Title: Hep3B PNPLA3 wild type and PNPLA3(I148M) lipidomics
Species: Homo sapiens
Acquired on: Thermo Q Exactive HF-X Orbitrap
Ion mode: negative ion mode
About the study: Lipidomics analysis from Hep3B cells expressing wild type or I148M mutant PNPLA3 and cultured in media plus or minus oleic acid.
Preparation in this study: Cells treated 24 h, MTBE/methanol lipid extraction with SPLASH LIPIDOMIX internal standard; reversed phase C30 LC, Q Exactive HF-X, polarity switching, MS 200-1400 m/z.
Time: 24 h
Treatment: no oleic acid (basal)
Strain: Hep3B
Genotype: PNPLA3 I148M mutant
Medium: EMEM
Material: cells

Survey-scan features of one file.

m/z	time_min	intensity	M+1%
335.129	0.95	9.2e6	23
729.286	0.95	8.1e6	59
229.087	0.95	5.2e6	16
211.076	0.95	4.4e6	17
441.171	0.95	3.8e6	36
631.195	0.95	3.5e6	33
471.181	0.95	3.2e6	35
257.082	0.95	2.3e6	21
547.212	0.95	2.3e6	36
577.222	0.95	1.8e6	36
941.369	0.95	1.6e6	87
439.155	0.95	1.3e6	-
440.186	0.95	1.2e6	-
653.254	0.95	1.2e6	39
470.197	0.95	1.1e6	37
241.087	0.95	1.1e6	-
683.264	0.95	9.3e5	36
447.135	0.95	8.3e5	-
271.098	0.95	8.0e5	-
479.148	0.95	7.6e5	-
546.229	0.95	7.2e5	-
545.197	0.95	6.8e5	-
713.276	0.95	6.0e5	-
377.139	0.95	5.7e5	-
393.134	0.95	5.5e5	-
555.163	0.95	5.4e5	-
759.296	0.95	4.4e5	-
433.141	0.95	4.3e5	-
256.098	0.95	4.1e5	-
373.105	0.95	3.9e5	-
305.118	0.96	6.5e7	23
525.153	0.96	6.9e6	30
835.328	0.96	3.3e6	53
1047.411	0.96	8.4e5	101
214.463	0.96	7.3e5	-
242.176	0.96	6.5e5	-
381.134	0.96	6.1e5	-
242.943	0.96	4.6e5	-
302.830	0.96	4.1e5	-
341.064	0.96	3.9e5	-
248.960	0.98	5.3e6	5
226.087	0.98	6.0e5	-
1153.453	0.98	5.8e5	-
419.111	0.99	7.1e6	25
334.145	0.99	3.0e6	18
943.376	0.99	4.2e5	-
285.077	1.00	6.7e6	20
319.097	1.00	6.0e5	-
399.070	1.00	4.8e5	-
441.189	1.00	4.7e5	-
329.233	1.00	4.3e5	-
214.459	1.03	7.7e5	-
433.090	1.05	6.0e5	-
271.016	1.05	5.8e5	-
410.176	1.06	6.1e5	-
226.978	1.08	1.6e6	-
213.055	1.08	6.1e5	-
313.069	1.08	5.2e5	-
293.176	1.12	5.8e5	-
265.148	1.14	1.5e6	13
327.087	1.14	1.3e6	22
253.050	1.14	5.7e5	18
269.082	1.18	1.3e6	23
304.134	1.21	3.8e5	-
309.174	1.26	4.0e5	-
311.169	1.29	5.6e5	18
309.174	1.52	4.9e5	14
555.273	1.61	5.3e5	30
512.299	1.74	3.9e5	26
538.315	1.87	6.1e5	28
500.278	1.90	5.8e5	29
509.288	2.20	7.1e5	26
495.188	2.44	3.9e5	29
248.960	2.54	3.1e6	-
540.331	2.56	1.7e7	29
480.309	2.56	1.8e6	25
452.278	2.60	1.2e7	25
573.390	2.71	1.2e7	29
513.369	2.71	1.2e6	27
572.384	2.71	7.9e5	-
566.346	2.73	2.9e6	29
485.338	2.76	5.5e6	28
478.294	2.77	4.1e6	26
554.346	3.19	4.4e5	32
568.362	3.98	1.2e7	31
508.341	3.98	1.3e6	29
248.960	4.02	3.7e6	5
480.309	4.04	1.3e7	25
745.610	5.26	1.1e6	54
384.935	5.26	5.8e5	-
762.600	5.42	7.0e5	51
281.249	5.42	5.3e5	22
248.960	5.43	4.2e6	-
813.598	5.43	2.6e6	54
859.587	5.43	4.1e5	66
793.629	5.45	7.9e5	-
465.304	5.91	1.7e6	30
813.598	6.17	1.0e6	52
745.610	6.50	1.0e6	-
746.614	6.56	5.3e5	-
492.346	6.73	6.4e5	27
813.598	7.11	2.5e6	-
793.629	7.11	7.8e5	50
762.600	7.11	6.3e5	51
859.588	7.11	5.6e5	60
384.935	7.12	5.7e5	6
865.503	7.47	9.8e6	56
813.598	7.47	3.0e6	47
793.629	7.47	1.0e6	49
226.978	7.47	8.9e5	-
791.487	7.58	2.0e6	48
536.372	7.72	4.7e5	28
867.518	7.84	5.9e5	54
817.503	7.89	8.8e5	51
776.499	8.04	9.5e5	48
805.503	8.23	5.9e5	49
867.518	8.26	9.0e5	56
855.503	8.38	5.2e5	51
381.337	8.39	5.7e5	23
796.514	8.50	2.0e6	49
446.376	8.57	6.5e5	31
708.461	8.60	8.7e5	41
823.533	8.68	1.3e6	-
248.960	8.72	5.2e6	5
793.503	8.74	6.3e6	47
822.529	8.74	2.7e6	-
1167.700	8.75	3.9e5	69
1066.652	8.75	3.8e5	54
734.477	8.77	5.3e6	44
855.503	8.78	2.3e6	58
769.571	8.81	1.4e6	53
701.584	8.84	5.0e5	56
719.487	8.87	1.4e6	48
819.518	8.90	2.5e7	52
813.598	8.90	4.7e6	49
881.519	8.90	1.6e6	54
793.629	8.90	1.5e6	49
725.641	8.90	5.9e5	47
887.506	8.92	7.3e5	62
719.535	8.95	4.6e6	43
780.482	8.97	1.1e6	48
745.503	9.06	3.6e6	50
869.519	9.09	4.3e5	58
769.571	9.10	8.3e5	51
722.498	9.15	1.2e7	41
1151.705	9.15	7.9e5	60
845.534	9.18	6.0e5	46
745.550	9.19	1.1e7	44
685.528	9.19	6.6e5	41
734.477	9.21	3.7e6	44
778.515	9.27	2.1e6	47
848.545	9.28	1.8e6	50
810.531	9.28	6.7e5	50
940.567	9.37	4.5e5	48
688.491	9.37	4.5e5	-
748.514	9.39	1.5e7	43
881.518	9.39	8.7e6	55
760.492	9.39	7.8e6	50
771.518	9.39	1.7e6	55
836.545	9.40	4.6e5	54
907.534	9.45	2.3e6	53
660.461	9.45	1.3e6	37
816.501	9.45	5.2e5	43
798.529	9.46	5.1e6	49
806.498	9.57	5.4e6	74
804.531	9.57	4.1e5	42
710.477	9.58	3.7e6	48
564.403	9.58	7.9e5	32
733.503	9.58	4.4e5	37
686.477	9.63	3.0e6	41
874.561	9.63	4.0e5	52
774.529	9.66	1.1e7	43
833.518	9.66	2.8e6	40
832.514	9.66	1.8e6	-
925.506	9.72	9.5e5	67
760.523	9.72	5.1e5	32
857.519	9.73	3.8e7	49
1271.747	9.73	1.2e6	77
793.503	9.73	4.7e5	56
1084.664	9.73	4.5e5	60
736.492	9.75	1.5e7	46
693.471	9.75	7.2e5	42
786.506	9.75	6.3e5	52
804.480	9.75	3.8e5	61
759.519	9.78	1.3e6	-
762.600	9.78	4.7e5	48
733.550	9.79	5.5e6	43
821.534	9.79	1.3e6	47
797.534	9.81	5.3e5	-
883.534	9.82	2.9e7	52
951.522	9.82	8.5e5	51
819.518	9.84	4.9e5	53
762.506	9.87	7.6e5	53
909.550	9.88	7.1e5	50
732.483	9.91	5.2e6	41
782.498	9.93	7.6e6	48
836.545	9.93	4.8e5	56
719.487	9.94	5.1e6	43
802.551	9.94	6.5e5	-
859.535	9.97	8.8e5	-
